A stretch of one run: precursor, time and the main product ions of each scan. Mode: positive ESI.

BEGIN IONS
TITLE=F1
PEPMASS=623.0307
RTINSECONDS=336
623.032 100
540.006 77
477.990 49
393.971 42
558.017 29
331.954 28
475.994 28
455.988 26
413.976 24
415.972 20
END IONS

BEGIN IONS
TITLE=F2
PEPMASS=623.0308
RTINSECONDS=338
623.031 100
540.006 71
477.990 39
393.971 39
558.017 32
475.994 30
331.954 28
413.977 25
455.989 24
415.973 17
END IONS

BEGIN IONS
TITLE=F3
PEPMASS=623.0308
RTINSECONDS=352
623.033 100
540.006 87
477.989 48
393.972 41
558.017 31
455.987 31
475.994 30
331.954 28
413.976 26
415.971 21
END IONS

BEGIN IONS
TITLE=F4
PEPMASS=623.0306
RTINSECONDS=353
623.033 100
540.006 76
477.989 41
393.970 38
475.996 35
455.988 26
558.017 25
413.977 23
331.954 22
415.973 18
END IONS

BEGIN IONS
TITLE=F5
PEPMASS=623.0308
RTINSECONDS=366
623.030 100
540.006 86
477.990 40
393.970 39
475.993 33
558.016 32
413.977 28
455.987 27
331.954 23
415.972 20
END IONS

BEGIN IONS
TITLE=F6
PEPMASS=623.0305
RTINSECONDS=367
623.031 100
540.006 84
393.970 43
477.990 43
475.992 34
558.018 29
413.977 27
455.988 27
331.954 25
415.972 22
END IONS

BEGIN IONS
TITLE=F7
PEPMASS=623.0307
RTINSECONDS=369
623.032 100
540.006 78
477.990 49
393.970 39
331.954 31
475.994 29
558.015 29
413.977 27
455.988 25
415.972 21
END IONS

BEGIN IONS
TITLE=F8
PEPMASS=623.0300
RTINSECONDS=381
623.031 100
540.008 86
477.990 58
393.971 47
475.995 39
455.988 33
558.017 32
331.954 29
413.978 26
351.962 21
END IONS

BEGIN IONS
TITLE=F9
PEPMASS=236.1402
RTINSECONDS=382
142.122 100
236.141 52
136.052 51
138.049 13
96.021 8
143.126 7
124.112 5
123.117 5
85.065 4
74.060 3
END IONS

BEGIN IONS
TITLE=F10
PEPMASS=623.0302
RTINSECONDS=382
623.032 100
540.007 77
477.990 49
393.971 43
558.018 34
455.987 31
475.994 29
331.953 28
413.977 24
415.971 20
END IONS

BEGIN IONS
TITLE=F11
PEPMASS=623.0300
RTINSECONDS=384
623.032 100
540.006 82
477.990 45
393.971 44
558.018 33
475.994 29
455.989 28
413.978 25
331.954 21
415.973 20
END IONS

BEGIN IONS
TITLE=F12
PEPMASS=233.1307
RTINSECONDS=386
142.122 100
136.052 68
124.111 7
96.021 6
149.073 6
END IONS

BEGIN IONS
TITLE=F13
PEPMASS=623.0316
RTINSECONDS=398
623.031 100
540.008 76
477.990 45
393.972 39
475.993 31
455.989 26
558.017 25
331.955 23
413.978 23
415.973 23
END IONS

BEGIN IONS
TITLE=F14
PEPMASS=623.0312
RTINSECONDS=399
623.031 100
540.006 76
477.989 43
393.971 39
475.993 28
455.987 26
558.017 25
331.954 23
413.977 21
415.973 20
END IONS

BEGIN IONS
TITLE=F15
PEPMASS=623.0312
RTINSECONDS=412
623.032 100
540.005 78
477.990 38
393.971 36
475.995 28
558.017 27
455.987 26
413.978 22
415.973 20
331.954 18
END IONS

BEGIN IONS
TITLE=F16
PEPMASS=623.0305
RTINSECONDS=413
623.032 100
540.006 80
393.970 47
477.989 45
475.994 30
413.977 27
558.017 27
455.988 26
331.954 25
351.960 22
END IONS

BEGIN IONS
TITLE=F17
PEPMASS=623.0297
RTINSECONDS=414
540.007 100
623.032 92
477.989 61
393.971 57
475.994 39
455.987 37
558.018 36
331.954 34
413.978 33
415.972 28
END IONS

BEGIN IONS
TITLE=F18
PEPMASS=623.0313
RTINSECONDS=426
623.033 100
540.008 78
477.990 47
393.972 39
475.994 30
558.018 29
455.989 28
413.978 26
415.974 23
331.954 22
END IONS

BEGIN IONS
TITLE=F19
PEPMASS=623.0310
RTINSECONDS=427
623.032 100
540.007 78
477.990 48
393.971 43
558.020 32
455.988 31
475.994 31
413.977 27
331.954 26
415.972 21
END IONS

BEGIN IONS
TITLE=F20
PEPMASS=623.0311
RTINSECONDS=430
623.031 100
540.006 77
393.971 43
477.989 40
475.995 30
455.989 30
558.018 28
331.954 27
413.976 22
415.973 19
END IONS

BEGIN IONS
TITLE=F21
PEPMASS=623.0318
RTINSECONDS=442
623.030 100
540.006 79
477.989 42
393.971 40
558.017 38
475.993 31
455.987 29
413.978 27
331.954 23
415.974 19
END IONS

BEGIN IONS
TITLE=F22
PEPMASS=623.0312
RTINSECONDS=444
623.031 100
540.006 74
477.989 47
393.971 38
475.993 33
455.987 30
331.954 25
415.972 25
558.016 24
413.978 21
END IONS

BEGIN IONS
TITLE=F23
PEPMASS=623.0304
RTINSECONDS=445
623.032 100
540.006 69
477.990 40
393.971 35
558.016 30
331.954 29
475.994 27
455.987 25
413.976 22
289.943 19
END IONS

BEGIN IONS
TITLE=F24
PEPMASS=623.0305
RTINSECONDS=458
623.032 100
540.007 71
477.989 38
393.971 36
455.989 32
475.994 32
331.954 30
558.017 25
415.973 24
413.978 21
END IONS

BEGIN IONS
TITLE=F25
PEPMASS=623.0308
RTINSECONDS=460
623.032 100
540.007 85
477.990 45
393.971 43
475.993 36
558.016 29
455.987 29
331.953 27
415.973 24
413.976 23
END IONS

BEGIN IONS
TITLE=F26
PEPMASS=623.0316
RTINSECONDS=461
623.032 100
540.007 70
393.971 40
477.990 38
475.995 29
455.986 28
558.019 26
413.978 23
331.954 23
415.973 21
END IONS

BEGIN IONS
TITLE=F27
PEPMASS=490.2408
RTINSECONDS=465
268.152 100
245.078 15
269.156 13
267.060 8
246.171 7
102.055 4
266.172 3
120.065 3
END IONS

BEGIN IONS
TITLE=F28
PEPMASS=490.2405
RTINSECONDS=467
268.152 100
267.060 17
245.078 16
269.155 13
246.171 7
266.173 5
149.022 5
END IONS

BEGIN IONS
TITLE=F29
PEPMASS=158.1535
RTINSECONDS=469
158.154 100
102.091 19
END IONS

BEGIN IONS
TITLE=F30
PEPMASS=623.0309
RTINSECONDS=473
623.032 100
540.008 88
477.990 45
393.971 37
558.018 31
475.996 29
331.954 27
455.989 25
413.978 24
415.973 21
END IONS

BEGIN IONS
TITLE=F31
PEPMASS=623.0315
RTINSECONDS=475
623.031 100
540.006 74
477.989 46
393.971 35
475.992 27
558.017 26
455.988 26
331.954 24
413.977 22
415.972 18
END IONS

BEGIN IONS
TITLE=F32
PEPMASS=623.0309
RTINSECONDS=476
623.032 100
540.006 82
393.971 45
477.989 39
558.017 35
455.986 30
475.994 30
331.954 29
413.979 24
415.973 21
END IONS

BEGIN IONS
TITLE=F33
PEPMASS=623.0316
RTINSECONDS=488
623.030 100
540.007 78
477.989 45
393.970 35
558.016 33
475.994 29
455.988 26
413.977 25
415.974 21
331.953 20
END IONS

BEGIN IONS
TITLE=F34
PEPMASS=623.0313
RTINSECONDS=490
623.031 100
540.008 83
477.991 48
393.971 47
455.988 36
331.953 32
475.993 32
558.018 32
413.976 29
415.973 26
END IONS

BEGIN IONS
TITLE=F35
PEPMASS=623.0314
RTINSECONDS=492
623.032 100
540.007 77
393.970 43
477.990 43
475.994 32
558.018 28
331.954 28
455.988 26
415.974 25
413.977 23
END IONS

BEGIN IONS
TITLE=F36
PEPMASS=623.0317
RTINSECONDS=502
623.031 100
540.006 86
477.988 44
393.970 40
558.017 34
475.995 28
455.987 28
331.953 24
413.977 24
289.945 18
END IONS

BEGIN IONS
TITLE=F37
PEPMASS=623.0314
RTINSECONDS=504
623.032 100
540.007 77
477.991 50
393.970 39
558.017 31
475.996 31
455.987 30
413.977 28
331.954 27
351.961 18
END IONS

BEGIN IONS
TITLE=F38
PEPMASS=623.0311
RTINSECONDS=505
623.032 100
540.006 79
477.989 48
393.971 46
475.994 32
413.975 26
455.987 26
558.017 26
331.954 25
415.973 24
END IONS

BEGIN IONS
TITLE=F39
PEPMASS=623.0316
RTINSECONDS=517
623.032 100
540.007 84
393.971 42
477.989 40
475.994 32
558.018 28
455.988 28
413.976 24
331.955 22
415.972 20
END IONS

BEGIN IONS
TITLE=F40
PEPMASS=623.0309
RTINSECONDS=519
623.031 100
540.006 78
477.989 44
393.971 40
558.018 32
475.995 27
331.953 24
455.988 24
415.974 23
413.977 22
END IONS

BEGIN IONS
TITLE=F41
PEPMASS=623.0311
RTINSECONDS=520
623.031 100
540.006 84
477.989 48
393.971 40
455.988 29
475.993 27
558.017 26
413.978 25
331.955 24
289.943 17
END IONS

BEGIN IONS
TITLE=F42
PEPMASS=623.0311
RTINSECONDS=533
623.032 100
540.007 84
477.990 45
393.971 44
475.996 34
558.018 32
331.955 27
455.988 26
415.972 21
413.978 21
END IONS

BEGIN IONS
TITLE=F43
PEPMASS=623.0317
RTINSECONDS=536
623.029 100
540.004 80
477.990 49
393.971 40
475.992 32
558.015 29
455.990 26
331.953 25
413.978 23
415.973 21
END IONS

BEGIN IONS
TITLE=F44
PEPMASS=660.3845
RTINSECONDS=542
105.070 100
121.064 44
387.180 34
267.122 14
106.073 9
147.065 8
129.054 8
388.183 8
244.214 7
111.044 4
END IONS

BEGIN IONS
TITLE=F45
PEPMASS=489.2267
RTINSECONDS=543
105.070 100
106.073 11
119.049 11
249.112 7
121.064 4
489.227 4
111.044 3
END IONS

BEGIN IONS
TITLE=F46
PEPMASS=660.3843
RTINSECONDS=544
105.070 100
121.065 45
387.180 39
267.122 15
147.065 9
388.183 9
129.055 9
106.073 8
244.215 8
111.044 4
END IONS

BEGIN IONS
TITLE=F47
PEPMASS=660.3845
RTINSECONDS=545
105.070 100
121.065 46
387.179 37
267.122 15
388.183 9
106.073 9
147.065 8
129.054 8
244.214 7
111.044 4
END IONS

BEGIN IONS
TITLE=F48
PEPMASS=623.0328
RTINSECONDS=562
623.032 100
540.007 80
477.989 44
393.971 36
558.017 34
455.987 32
475.996 28
331.955 21
413.975 20
415.975 18
END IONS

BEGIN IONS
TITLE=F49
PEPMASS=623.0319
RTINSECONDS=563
540.006 100
623.032 97
477.990 50
393.970 46
455.988 38
558.017 35
413.977 34
475.993 33
331.953 29
415.972 22
END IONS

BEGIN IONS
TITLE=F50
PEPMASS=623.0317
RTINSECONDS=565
623.032 100
540.007 80
477.988 46
393.970 44
475.994 35
558.018 32
455.987 27
413.977 26
331.954 25
415.973 24
END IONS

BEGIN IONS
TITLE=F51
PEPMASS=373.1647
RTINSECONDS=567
119.049 100
292.202 33
209.128 25
302.187 22
275.176 17
218.130 14
208.144 10
293.188 9
237.112 9
125.070 7
END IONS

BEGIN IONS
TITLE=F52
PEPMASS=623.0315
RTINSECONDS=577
623.032 100
540.007 84
393.972 45
477.990 39
455.989 29
331.955 27
558.018 25
475.995 25
413.979 23
415.973 18
END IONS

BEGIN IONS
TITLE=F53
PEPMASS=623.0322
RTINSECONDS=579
623.031 100
540.007 79
477.990 42
393.971 41
475.995 31
558.017 28
455.988 26
331.954 24
413.976 22
415.973 19
END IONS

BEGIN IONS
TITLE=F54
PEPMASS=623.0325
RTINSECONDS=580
623.032 100
540.006 78
477.990 50
393.971 42
558.018 28
413.977 28
475.996 27
331.954 27
455.988 25
415.973 19
END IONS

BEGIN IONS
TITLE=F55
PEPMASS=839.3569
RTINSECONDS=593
453.174 100
454.178 40
281.100 15
367.137 12
455.180 7
END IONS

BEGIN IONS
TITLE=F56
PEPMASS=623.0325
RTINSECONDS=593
623.032 100
540.006 98
477.992 53
393.971 45
455.989 37
475.994 36
331.955 34
413.977 33
289.944 28
415.972 25
END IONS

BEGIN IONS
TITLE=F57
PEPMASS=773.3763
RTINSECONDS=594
331.131 100
387.193 93
388.197 17
332.134 16
175.015 10
275.068 7
231.079 6
773.378 5
119.049 5
267.124 4
END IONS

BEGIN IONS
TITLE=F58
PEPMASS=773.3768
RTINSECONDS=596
331.130 100
387.193 97
388.197 19
332.135 17
175.015 11
275.067 7
231.079 7
773.375 5
119.049 5
267.123 4
END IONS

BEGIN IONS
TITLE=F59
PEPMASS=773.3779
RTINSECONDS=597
331.131 100
387.193 87
388.197 18
332.135 15
175.015 12
275.068 7
231.079 6
773.380 4
119.049 4
267.122 4
END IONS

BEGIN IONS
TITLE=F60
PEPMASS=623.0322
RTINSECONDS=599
623.031 100
540.007 86
477.990 45
393.971 38
558.017 29
331.954 27
455.989 27
475.993 25
413.977 23
415.973 20
END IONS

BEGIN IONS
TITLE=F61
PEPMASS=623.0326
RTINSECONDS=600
623.030 100
540.005 93
477.991 48
393.972 43
558.018 31
475.994 30
455.988 30
413.975 28
331.954 26
415.974 25
END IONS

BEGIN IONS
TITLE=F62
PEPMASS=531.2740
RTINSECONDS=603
119.085 100
133.065 11
120.089 10
531.273 7
263.128 5
135.081 3
END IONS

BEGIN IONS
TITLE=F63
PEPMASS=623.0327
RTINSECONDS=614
623.032 100
540.006 81
477.989 45
393.971 41
475.995 34
558.017 34
331.954 29
455.988 29
413.979 27
415.973 23
END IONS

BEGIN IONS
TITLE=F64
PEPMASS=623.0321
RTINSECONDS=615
623.031 100
540.007 77
477.989 41
393.971 40
455.988 31
558.017 30
475.995 29
331.954 28
413.977 25
415.972 20
END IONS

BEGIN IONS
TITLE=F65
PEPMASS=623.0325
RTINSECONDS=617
623.030 100
540.006 74
477.990 40
393.970 33
475.994 30
331.954 28
413.977 27
558.017 27
455.989 26
415.972 19
END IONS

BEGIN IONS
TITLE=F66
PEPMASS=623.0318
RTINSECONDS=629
623.031 100
540.006 81
477.989 44
393.971 41
475.993 33
558.018 30
455.989 28
413.976 27
331.955 25
415.974 22
END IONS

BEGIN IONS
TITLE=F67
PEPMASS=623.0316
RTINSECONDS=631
623.032 100
540.006 86
477.990 42
393.971 38
475.995 33
558.016 30
331.954 30
413.975 27
455.989 26
351.959 24
END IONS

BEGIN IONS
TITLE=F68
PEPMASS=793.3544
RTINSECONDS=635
437.193 100
379.152 71
438.197 25
380.156 17
439.201 5
END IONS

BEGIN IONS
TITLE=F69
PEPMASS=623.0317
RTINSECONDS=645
623.031 100
540.006 74
393.970 39
477.989 37
475.995 35
558.018 27
331.953 27
415.972 23
413.978 23
455.987 21
END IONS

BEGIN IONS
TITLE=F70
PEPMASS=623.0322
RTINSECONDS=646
623.032 100
540.007 78
477.990 44
393.972 43
475.994 34
455.988 30
331.953 26
413.977 26
558.018 26
415.972 19
END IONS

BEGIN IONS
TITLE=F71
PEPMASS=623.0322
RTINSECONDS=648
623.032 100
540.007 82
393.972 38
477.992 38
475.994 34
558.018 30
455.986 27
413.976 23
351.961 22
331.954 20
END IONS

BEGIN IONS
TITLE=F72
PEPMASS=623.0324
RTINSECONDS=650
623.032 100
540.007 94
393.971 56
477.990 53
475.995 40
281.100 34
413.977 34
331.954 32
558.017 29
415.973 28
END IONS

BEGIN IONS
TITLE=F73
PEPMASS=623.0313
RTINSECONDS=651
540.007 100
623.032 97
281.100 58
477.991 57
393.971 49
475.993 42
367.137 42
331.954 37
558.017 36
413.978 34
END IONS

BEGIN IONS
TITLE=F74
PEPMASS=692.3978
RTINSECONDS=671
391.162 100
393.179 46
392.166 23
324.226 18
251.173 6
207.158 6
320.256 6
239.150 4
95.034 3
END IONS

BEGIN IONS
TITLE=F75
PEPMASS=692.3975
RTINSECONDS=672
391.160 100
393.180 44
392.162 23
324.225 13
320.257 8
251.173 7
207.159 5
394.185 4
END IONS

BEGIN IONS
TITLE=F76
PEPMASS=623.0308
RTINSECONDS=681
324.226 100
623.031 88
540.006 58
251.173 40
477.990 31
393.971 30
475.994 23
207.159 22
413.978 22
558.018 21
END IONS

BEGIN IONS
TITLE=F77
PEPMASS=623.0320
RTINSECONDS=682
324.226 100
623.030 100
540.007 87
477.991 44
393.971 44
251.173 36
455.987 33
475.994 33
331.953 32
558.017 30
END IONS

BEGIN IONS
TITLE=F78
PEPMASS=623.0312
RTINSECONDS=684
623.032 100
540.005 88
324.226 53
477.990 43
475.994 33
393.970 33
558.016 32
455.987 31
331.953 30
621.416 26
END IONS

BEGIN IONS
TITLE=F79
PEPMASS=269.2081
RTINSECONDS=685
269.209 100
86.060 12
185.178 12
98.984 9
142.123 9
255.243 8
73.052 6
100.076 6
88.076 4
84.080 4
END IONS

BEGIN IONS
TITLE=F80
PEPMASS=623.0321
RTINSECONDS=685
623.031 100
540.005 84
477.990 41
393.971 39
621.416 36
324.225 35
475.995 33
558.017 32
331.954 31
415.973 27
END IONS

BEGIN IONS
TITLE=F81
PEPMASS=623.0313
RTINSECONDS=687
623.032 100
540.008 83
477.990 36
393.972 36
621.417 33
331.954 31
324.227 27
455.988 25
558.018 24
475.994 23
END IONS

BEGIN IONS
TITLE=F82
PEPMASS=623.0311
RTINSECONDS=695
623.032 100
540.007 84
621.418 56
393.971 50
477.989 49
475.994 39
331.954 38
455.986 38
558.015 32
415.973 28
END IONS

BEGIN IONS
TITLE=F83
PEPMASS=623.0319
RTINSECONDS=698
623.032 100
540.007 63
393.971 38
477.989 31
621.419 29
324.226 25
558.020 24
475.994 24
413.977 24
455.986 20
END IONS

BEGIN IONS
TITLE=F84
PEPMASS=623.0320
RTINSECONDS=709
623.032 100
540.008 85
477.990 39
393.971 37
558.016 33
475.995 30
331.955 27
455.988 27
413.977 22
415.975 21
END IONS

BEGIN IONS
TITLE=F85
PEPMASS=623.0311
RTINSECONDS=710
623.032 100
540.008 87
477.989 50
393.971 49
455.987 34
558.016 33
475.995 33
413.977 31
331.953 28
351.960 22
END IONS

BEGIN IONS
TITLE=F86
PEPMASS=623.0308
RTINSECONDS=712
623.031 100
540.006 84
393.971 50
477.990 41
558.018 31
455.987 29
331.953 27
475.995 27
413.976 24
415.974 23
END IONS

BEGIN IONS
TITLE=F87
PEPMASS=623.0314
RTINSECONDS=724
623.031 100
540.007 69
477.989 37
393.970 36
558.017 30
455.988 29
475.995 28
413.976 24
415.972 22
331.953 21
END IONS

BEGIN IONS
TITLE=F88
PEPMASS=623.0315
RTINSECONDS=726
623.031 100
540.006 84
477.990 44
393.970 39
455.988 34
558.017 33
475.995 31
331.954 28
413.977 26
415.972 23
END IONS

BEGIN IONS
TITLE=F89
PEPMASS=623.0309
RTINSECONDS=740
623.031 100
540.007 75
477.990 41
393.971 37
558.016 31
475.993 30
455.989 26
331.954 24
413.978 23
415.973 21
END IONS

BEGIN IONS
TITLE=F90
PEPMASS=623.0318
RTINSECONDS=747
623.032 100
540.006 85
477.990 42
393.970 41
475.994 32
331.953 30
558.015 30
413.976 29
455.987 28
351.960 22
END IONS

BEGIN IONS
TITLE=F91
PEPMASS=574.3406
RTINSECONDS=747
149.023 100
437.207 81
301.141 54
279.159 49
205.086 36
437.707 23
296.194 15
195.013 13
261.043 13
297.065 8
END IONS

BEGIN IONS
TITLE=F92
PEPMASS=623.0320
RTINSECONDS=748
623.032 100
540.007 77
477.989 47
393.970 44
455.987 33
331.953 30
475.994 30
558.017 28
413.976 26
289.943 18
END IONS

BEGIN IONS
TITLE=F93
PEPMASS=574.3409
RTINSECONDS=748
149.023 100
437.207 66
301.141 57
279.159 49
205.085 38
437.708 20
296.195 17
261.043 14
195.012 12
280.162 11
END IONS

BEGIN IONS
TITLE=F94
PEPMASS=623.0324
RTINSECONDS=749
623.031 100
540.006 75
477.989 45
393.971 38
475.993 28
558.017 28
331.955 22
413.977 21
455.987 21
415.973 18
END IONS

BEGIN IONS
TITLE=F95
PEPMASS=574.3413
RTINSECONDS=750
149.023 100
301.141 74
437.206 60
279.159 49
205.086 42
437.709 24
296.195 22
261.044 13
195.013 11
302.144 11
END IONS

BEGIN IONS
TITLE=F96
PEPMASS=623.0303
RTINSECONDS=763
623.031 100
540.006 76
393.970 41
477.989 38
475.994 37
558.017 33
331.954 29
413.978 28
415.974 26
455.987 25
END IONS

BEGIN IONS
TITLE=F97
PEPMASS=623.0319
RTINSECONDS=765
623.031 100
540.007 70
477.991 34
393.972 32
475.993 31
455.987 27
558.018 22
413.978 20
331.956 19
351.960 19
END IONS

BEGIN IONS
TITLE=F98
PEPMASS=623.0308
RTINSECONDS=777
623.031 100
540.007 91
477.990 49
393.971 42
475.995 39
558.017 31
455.986 26
413.978 26
331.955 26
415.973 22
END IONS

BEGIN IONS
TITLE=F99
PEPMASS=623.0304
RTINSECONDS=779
623.031 100
540.006 74
393.971 35
477.990 33
475.994 31
558.017 29
331.955 23
455.988 23
415.972 20
413.977 20
END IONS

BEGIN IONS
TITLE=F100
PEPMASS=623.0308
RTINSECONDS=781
623.030 100
540.006 82
393.971 44
477.990 43
475.993 37
558.017 32
455.989 29
331.954 28
413.978 26
415.972 21
END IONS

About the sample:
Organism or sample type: Burkholderia cenocepacia
MS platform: impact II
Genotype: wild type
Extract: ethyl acetate
Method: positive mode, impact II
Medium: M9 minimal medium
Strain: K56-2
Dataset: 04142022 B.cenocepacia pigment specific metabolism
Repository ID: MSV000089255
